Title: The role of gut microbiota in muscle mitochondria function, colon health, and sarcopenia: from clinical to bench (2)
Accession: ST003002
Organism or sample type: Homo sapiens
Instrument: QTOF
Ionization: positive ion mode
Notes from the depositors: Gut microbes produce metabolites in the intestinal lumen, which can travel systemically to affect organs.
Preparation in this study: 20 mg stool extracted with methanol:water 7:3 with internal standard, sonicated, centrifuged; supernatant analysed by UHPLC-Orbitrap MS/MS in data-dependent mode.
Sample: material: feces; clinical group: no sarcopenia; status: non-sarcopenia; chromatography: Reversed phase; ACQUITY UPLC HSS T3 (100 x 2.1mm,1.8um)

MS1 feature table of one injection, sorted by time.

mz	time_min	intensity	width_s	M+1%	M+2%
455.334	10.10	8.5e2	5	-	-
344.316	10.10	3.7e2	2	-	-
485.323	10.10	3.7e2	7	-	-
570.455	10.10	3.1e2	8	-	-
355.281	10.11	5.3e2	3	-	-
561.396	10.11	4.4e2	5	-	-
482.404	10.11	2.8e2	15	-	-
469.392	10.13	6.2e2	6	-	-
517.370	10.13	6.1e2	8	-	-
702.499	10.13	4.2e2	2	-	-
658.473	10.13	7.2e2	4	-	-
445.331	10.13	4.0e2	10	-	-
165.091	10.13	3.7e2	23	-	-
485.361	10.13	2.7e2	13	-	-
688.519	10.13	2.5e2	5	-	-
430.322	10.14	3.4e2	5	-	-
158.964	10.15	4.3e2	14	-	-
526.430	10.16	3.4e2	11	-	-
207.159	10.16	3.3e2	8	-	-
614.447	10.17	1.0e3	4	36	-
473.344	10.17	1.0e3	7	-	-
619.402	10.17	3.3e2	2	-	-
570.420	10.18	4.3e2	3	-	-
423.362	10.19	5.8e2	5	-	-
385.292	10.20	7.9e2	6	-	-
341.266	10.20	3.6e2	5	-	-
363.310	10.20	2.8e2	3	-	-
380.337	10.21	8.6e2	8	-	-
419.278	10.21	4.6e2	6	-	-
336.312	10.22	3.3e2	4	-	-
444.355	10.22	2.4e2	3	-	-
452.320	10.23	2.4e2	3	-	-
104.992	10.24	3.6e2	6	-	-
570.457	10.26	2.8e2	3	-	-
574.318	10.27	6.8e2	4	-	-
579.274	10.27	3.2e2	3	-	-
165.091	10.28	3.6e2	9	-	-
537.165	10.28	5.2e2	16	-	-
536.164	10.31	1.0e3	15	-	-
850.248	10.31	3.6e2	6	-	-
538.163	10.32	3.7e2	14	-	-
229.141	10.32	2.7e2	13	-	-
80.948	10.33	3.2e2	5	-	-
336.325	10.36	4.6e2	4	-	-
419.315	10.36	3.7e2	2	-	-
433.331	10.38	8.9e2	4	-	-
499.339	10.38	4.8e2	6	-	-
485.360	10.38	3.4e2	4	-	-
377.266	10.39	1.0e3	3	-	-
355.283	10.39	5.9e2	2	-	-
441.261	10.39	5.7e2	5	-	-
475.341	10.39	2.9e2	11	-	-
427.284	10.40	7.1e2	3	-	-
538.386	10.40	4.3e2	11	-	-
617.474	10.40	2.9e2	2	-	-
94.041	10.43	3.4e2	47	-	-
158.964	10.43	3.4e2	18	-	-
223.206	10.47	4.3e2	4	-	-
616.411	10.47	3.4e2	4	-	-
435.289	10.47	3.2e2	2	-	-
229.140	10.47	3.1e2	5	-	-
599.408	10.48	6.4e2	8	-	-
479.312	10.48	3.6e2	2	-	-
181.123	10.48	3.0e2	5	-	-
538.163	10.48	3.0e2	3	-	-
207.159	10.48	3.0e2	12	-	-
228.129	10.50	3.6e2	6	-	-
503.383	10.52	5.4e2	3	-	-
525.366	10.53	4.2e2	2	-	-
297.242	10.53	3.3e2	6	-	-
702.535	10.53	8.6e2	9	-	-
439.356	10.53	4.7e2	4	-	-
499.339	10.53	3.2e2	4	-	-
746.560	10.54	4.6e2	7	-	-
309.243	10.55	3.4e2	5	-	-
427.303	10.56	3.8e2	3	-	-
403.237	10.58	5.0e2	3	-	-
703.538	10.58	3.5e2	5	-	-
429.365	10.59	5.0e2	7	-	-
367.282	10.60	5.7e2	3	-	-
599.407	10.61	3.3e2	5	-	-
571.460	10.62	9.9e2	10	-	-
663.461	10.62	4.0e2	8	-	-
352.320	10.62	3.9e2	3	-	-
575.412	10.62	8.2e2	9	34	-
158.964	10.62	3.0e2	4	-	-
618.426	10.64	1.0e3	5	-	-
617.418	10.64	4.7e2	5	-	-
619.435	10.65	9.3e2	8	-	-
602.431	10.71	6.1e2	3	-	-
195.123	10.72	5.3e2	14	-	-
89.060	10.72	3.4e2	18	-	-
538.163	10.72	3.3e2	19	-	-
151.096	10.72	5.3e2	10	-	-
529.888	10.72	2.9e2	4	-	-
660.291	10.73	4.6e2	20	-	-
283.175	10.73	4.2e2	7	-	-
560.368	10.74	8.6e2	11	-	-
499.338	10.74	3.2e2	3	-	-
584.422	10.74	3.0e2	8	-	-
355.281	10.76	7.0e2	10	-	-
350.326	10.76	6.5e2	8	-	-
239.149	10.76	5.3e2	12	-	-
163.133	10.76	3.0e2	7	-	-
439.382	10.77	1.0e3	8	-	-
349.273	10.77	9.7e2	3	-	-
444.338	10.77	7.0e2	9	-	-
389.266	10.78	1.1e3	4	-	-
459.346	10.79	6.8e2	11	-	-
377.326	10.79	5.7e2	10	-	-
157.975	10.79	2.4e2	4	-	-
475.341	10.84	2.6e2	3	-	-
551.264	10.85	7.0e2	3	-	-
163.133	10.86	3.5e2	5	-	-
529.890	10.87	3.2e2	8	-	-
435.289	10.88	1.0e3	3	31	-
181.123	10.88	4.7e2	3	-	-
617.417	10.89	3.0e2	4	-	-
619.434	10.89	2.8e2	5	-	-
616.410	10.90	4.0e2	4	-	-
618.426	10.92	5.1e2	7	-	-
151.097	10.92	2.5e2	3	-	-
548.300	10.93	6.2e2	3	-	-
850.249	10.94	8.2e2	19	82	72
158.964	10.94	3.0e2	5	-	-
538.163	10.94	3.0e2	4	-	-
439.356	10.95	3.9e2	3	-	-
637.305	10.98	3.9e2	2	-	-
654.330	10.99	7.4e2	3	-	-
443.346	11.00	8.7e2	27	-	-
599.408	11.04	7.0e2	5	-	-
548.241	11.04	6.7e2	3	-	-
435.289	11.04	5.5e2	3	-	-
597.447	11.04	3.7e2	10	-	-
549.247	11.05	5.0e2	2	-	-
353.266	11.05	3.7e2	2	-	-
485.359	11.06	3.2e2	4	-	-
616.410	11.07	3.9e2	5	-	-
557.453	11.07	2.7e2	3	-	-
567.296	11.07	5.7e2	3	-	-
598.402	11.07	3.2e2	3	-	-
663.454	11.07	2.6e2	8	-	-
584.421	11.08	4.0e2	4	-	-
629.501	11.09	3.9e2	8	-	-
529.888	11.09	2.3e2	3	-	-
461.362	11.10	2.9e2	8	-	-
716.550	11.11	3.8e2	9	-	-
399.308	11.11	3.5e2	6	-	-
347.315	11.12	4.5e2	2	-	-
205.143	11.14	3.1e2	8	-	-
181.123	11.15	8.3e2	4	-	-
672.524	11.16	6.6e2	12	-	-
158.964	11.16	2.8e2	9	-	-
89.060	11.17	3.9e2	7	-	-
628.498	11.19	1.0e3	11	-	-
151.096	11.19	4.0e2	16	-	-
391.340	11.21	3.6e2	5	-	-
497.423	11.21	5.2e2	13	-	-
364.341	11.21	4.0e2	9	-	-
589.428	11.22	3.7e2	8	-	-
195.123	11.22	3.6e2	11	-	-
536.276	11.23	5.1e2	2	-	-
545.401	11.23	4.9e2	10	-	-
458.352	11.24	4.0e2	9	-	-
501.376	11.25	7.3e2	11	-	-
417.300	11.25	5.3e2	9	-	-
487.361	11.26	2.8e2	10	-	-
107.967	11.26	2.9e2	4	-	-
239.149	11.27	4.4e2	15	-	-
538.163	11.27	2.9e2	2	-	-
600.466	11.27	2.5e2	4	-	-
599.408	11.28	5.1e2	6	-	-
409.371	11.28	3.3e2	8	-	-
413.324	11.29	8.6e2	11	-	-
313.273	11.35	7.0e2	2	-	-
469.328	11.35	6.4e2	6	-	-
87.044	11.36	6.6e2	27	-	-
335.256	11.36	5.9e2	3	-	-
565.279	11.37	3.9e2	3	-	-
226.180	11.41	3.7e2	3	-	-
350.341	11.42	6.7e2	9	-	-
591.259	11.43	3.8e2	2	-	-
415.321	11.44	4.7e2	16	-	-
107.967	11.44	3.8e2	10	-	-
592.266	11.46	8.1e2	5	-	-
328.321	11.46	7.9e2	3	-	-
411.361	11.47	5.3e2	4	-	-
461.361	11.53	3.6e2	3	-	-
165.091	11.54	4.8e2	4	-	-
425.305	11.56	7.8e2	5	-	-
455.329	11.56	5.7e2	4	-	-
228.195	11.56	3.9e2	2	-	-
447.286	11.56	5.8e2	6	-	-
675.674	11.56	3.1e2	2	-	-
851.249	11.56	2.6e2	5	-	-
431.316	11.57	5.6e2	3	-	-
443.343	11.57	5.2e2	24	-	-
529.889	11.57	3.0e2	8	-	-
455.314	11.59	8.4e2	3	-	-
130.160	11.62	4.2e2	52	-	-
87.045	11.63	3.4e2	5	-	-
468.389	11.63	3.1e2	9	-	-
158.964	11.63	3.1e2	3	-	-
429.372	11.65	3.1e2	5	-	-
395.313	11.67	5.0e2	3	-	-
568.426	11.67	3.8e2	6	-	-
94.041	11.68	3.5e2	21	-	-
487.361	11.70	3.0e2	18	-	-
529.889	11.70	3.0e2	4	-	-
427.357	11.70	3.5e2	3	-	-
663.453	11.71	3.7e2	27	-	-
850.248	11.72	6.4e2	14	75	63
429.335	11.75	5.6e2	5	-	-
469.328	11.75	4.8e2	5	-	-
431.351	11.81	5.4e2	28	-	-
453.333	11.86	4.6e2	20	-	-
540.445	11.86	2.7e2	7	-	-
457.349	11.91	2.6e2	4	-	-
487.360	11.92	2.5e2	2	-	-
284.295	11.93	4.1e2	2	-	-
429.334	11.93	3.9e2	8	-	-
87.044	11.95	3.3e2	8	-	-
158.964	11.97	3.7e2	17	-	-
614.482	11.97	2.7e2	7	-	-
538.163	12.00	6.6e2	26	-	-
130.160	12.03	5.3e2	7	-	-
101.071	12.03	4.4e2	2	-	-
527.895	12.03	2.5e2	2	-	-
529.889	12.04	9.8e2	4	36	-
570.915	12.05	6.4e2	4	-	-
469.328	12.06	6.0e2	7	-	-
443.334	12.06	5.0e2	17	-	-
158.964	12.06	3.7e2	5	-	-
487.361	12.06	3.4e2	6	-	-
80.949	12.07	8.1e2	3	-	-
541.119	12.07	6.8e2	2	-	-
399.307	12.07	3.4e2	2	-	-
184.889	12.09	5.8e2	2	-	-
557.094	12.10	4.0e2	2	-	-
94.041	12.11	3.0e2	10	-	-
278.955	12.12	7.9e2	2	-	-
282.013	12.14	1.0e3	2	-	-
480.978	12.14	9.7e2	2	-	-
82.998	12.14	7.7e2	2	-	-
578.958	12.14	7.2e2	9	-	-
436.944	12.14	5.0e2	12	-	-
141.040	12.14	4.9e2	2	-	-
126.022	12.14	4.2e2	2	-	-
342.960	12.14	3.3e2	6	-	-
354.941	12.15	7.5e2	10	-	-
556.965	12.15	8.4e2	2	-	-
457.282	12.15	7.0e2	5	-	-
187.064	12.15	6.1e2	15	-	-
315.006	12.16	1.1e3	5	-	-
730.930	12.16	1.1e3	3	-	-
418.945	12.16	6.3e2	4	-	-
576.934	12.16	3.9e2	2	-	-
514.928	12.16	3.6e2	5	-	-
812.931	12.16	2.9e2	2	-	-
158.997	12.17	1.1e3	11	-	-
654.944	12.17	8.9e2	4	-	-
199.001	12.17	7.9e2	7	-	-
315.964	12.17	7.2e2	5	-	-
590.914	12.17	6.9e2	3	-	-
102.969	12.17	5.6e2	9	-	-
345.053	12.17	3.5e2	5	-	-
434.922	12.18	5.8e2	4	-	-
175.028	12.18	5.1e2	16	-	-
532.926	12.18	3.3e2	5	-	-
85.942	12.18	3.1e2	4	-	-
100.957	12.19	4.1e2	7	-	-
200.023	12.19	3.6e2	7	-	-
292.910	12.19	2.5e2	3	-	-
356.940	12.20	7.6e2	9	-	-
374.938	12.20	6.2e2	9	-	-
130.160	12.20	3.0e2	5	-	-
358.935	12.20	2.7e2	5	-	-
381.297	12.25	5.2e2	13	-	-
216.950	12.25	3.0e2	6	-	-
502.972	12.26	3.2e2	3	-	-
280.955	12.26	3.0e2	4	-	-
344.984	12.27	6.1e2	9	-	-
94.041	12.27	4.2e2	14	-	-
456.941	12.27	3.5e2	10	-	-
104.993	12.34	1.1e3	11	-	-
272.937	12.35	2.5e2	3	-	-
80.948	12.39	4.6e2	3	-	-
74.932	12.40	5.0e2	4	-	-
115.958	12.40	3.6e2	3	-	-
205.143	12.40	3.5e2	11	-	-
89.060	12.42	4.6e2	14	-	-
186.118	12.44	2.6e2	5	-	-
87.045	12.45	8.6e2	12	-	-
107.070	12.45	5.3e2	16	-	-
338.968	12.49	3.5e2	4	-	-
262.981	12.49	2.9e2	3	-	-
104.993	12.53	5.5e2	15	-	-
175.028	12.53	3.1e2	4	-	-
177.948	12.53	2.8e2	5	-	-
80.949	12.54	3.4e2	4	-	-
159.992	12.54	3.1e2	4	-	-
100.076	12.58	3.9e2	21	-	-
107.967	12.63	4.3e2	18	-	-
159.991	12.65	4.3e2	9	-	-
187.064	12.67	4.0e2	16	-	-
82.998	12.67	3.1e2	12	-	-
94.041	12.74	4.6e2	20	-	-
218.974	12.78	4.3e2	15	-	-
142.939	12.83	4.6e2	29	-	-
194.963	12.84	3.7e2	23	-	-
81.938	12.88	2.6e2	3	-	-
107.967	12.91	2.5e2	3	-	-
87.939	12.94	5.6e2	39	-	-
90.903	12.95	2.7e2	3	-	-
96.962	12.98	3.3e2	4	-	-
94.040	12.99	2.8e2	10	-	-
107.967	13.00	2.7e2	6	-	-
100.957	13.01	4.0e2	3	-	-
218.924	13.03	3.9e2	67	-	-
90.936	13.03	2.5e2	6	-	-
144.982	13.05	7.1e2	36	-	-
116.438	13.06	5.2e2	28	-	-
87.925	13.06	3.3e2	14	-	-
130.966	13.08	3.7e2	7	-	-
74.932	13.08	3.4e2	14	-	-
171.982	13.08	3.4e2	7	-	-
81.938	13.09	3.5e2	16	-	-
56.966	13.16	2.8e2	6	-	-
115.957	13.18	3.7e2	8	-	-
234.890	13.18	3.6e2	8	-	-
212.992	13.20	2.8e2	8	-	-
99.925	13.22	3.5e2	8	-	-
71.930	13.23	2.7e2	5	-	-
56.966	13.27	3.8e2	6	-	-
234.890	13.30	3.5e2	21	-	-
94.041	13.32	3.7e2	5	-	-
126.999	13.35	3.4e2	6	-	-
131.974	13.37	3.7e2	2	-	-
229.918	13.37	3.3e2	8	-	-
94.041	13.42	3.2e2	15	-	-
74.932	13.42	3.1e2	19	-	-
99.925	13.43	3.6e2	9	-	-
131.974	13.44	3.0e2	3	-	-
116.437	13.46	3.8e2	11	-	-
81.938	13.48	2.9e2	2	-	-
101.009	13.52	2.7e2	4	-	-
87.925	13.55	4.0e2	43	-	-
130.966	13.57	3.5e2	23	-	-
233.004	13.57	2.8e2	7	-	-
148.976	13.57	2.7e2	2	-	-
91.015	13.58	2.7e2	3	-	-
85.943	13.59	2.8e2	7	-	-
158.019	13.60	3.2e2	18	-	-
55.935	13.61	4.0e2	35	-	-
194.963	13.61	3.1e2	2	-	-
101.009	13.62	3.2e2	3	-	-
193.974	13.62	2.9e2	5	-	-
262.981	13.62	2.7e2	12	-	-
217.038	13.63	3.1e2	5	-	-
159.033	13.63	2.9e2	2	-	-
61.527	13.67	4.0e2	25	-	-
184.045	13.69	3.2e2	13	-	-
91.015	13.72	3.3e2	2	-	-
131.974	13.73	3.4e2	17	-	-
78.023	13.74	5.2e2	53	-	-
61.527	13.77	3.9e2	10	-	-
371.941	13.78	3.3e2	12	-	-
99.925	13.79	2.5e2	3	-	-
148.976	13.84	3.0e2	3	-	-
130.966	13.87	3.1e2	7	-	-
101.009	13.88	3.7e2	10	-	-
126.999	13.90	3.5e2	27	-	-
233.004	13.90	3.0e2	4	-	-
